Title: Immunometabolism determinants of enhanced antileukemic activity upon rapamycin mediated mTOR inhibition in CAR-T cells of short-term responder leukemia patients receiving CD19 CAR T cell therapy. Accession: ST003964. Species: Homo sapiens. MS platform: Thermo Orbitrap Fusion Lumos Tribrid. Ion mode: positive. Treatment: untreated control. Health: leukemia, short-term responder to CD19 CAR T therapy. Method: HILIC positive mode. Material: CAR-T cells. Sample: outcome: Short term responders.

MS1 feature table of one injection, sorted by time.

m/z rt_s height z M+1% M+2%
722.5113 338 4.9e5 - - -
732.5874 338 4.5e5 - - -
84.6223 338 3.3e5 - - -
84.2854 338 2.3e5 - - -
213.1133 338 2.1e5 - - -
110.0349 338 2.0e5 - - -
84.2867 338 1.8e5 - - -
148.1121 338 1.7e5 - - -
712.5276 338 1.7e5 - - -
138.0427 340 1.1e6 - - -
81.0447 340 8.8e5 - - -
136.1121 340 1.8e5 - - -
209.1535 340 1.7e5 - - -
84.7322 340 1.6e5 - - -
84.5092 340 1.7e6 - - -
756.5529 340 6.1e5 - - -
273.0844 340 5.8e5 - - -
190.1454 340 1.9e5 - - -
554.1763 340 1.9e5 - - -
156.1383 340 1.7e5 - - -
95.0603 341 4.7e5 - - -
756.5885 341 2.7e5 - - -
130.0863 341 2.0e5 - - -
214.2529 341 1.8e5 - - -
100.1120 342 1.4e5 - - -
731.5409 342 4.6e5 - - -
729.5621 342 4.3e5 - - -
153.1386 342 1.7e5 - - -
102.0550 342 1.7e5 - - -
195.0988 342 1.5e5 - - -
137.0511 343 1.0e6 - - -
306.0053 343 6.7e5 - - -
137.0541 343 3.3e5 - - -
81.3961 343 1.8e5 - - -
137.0960 343 1.7e5 - - -
388.2541 343 1.6e5 - - -
111.0804 343 1.6e5 - - -
690.5429 343 1.2e6 1 43 -
178.2867 343 4.5e5 - - -
399.2507 343 2.3e5 - - -
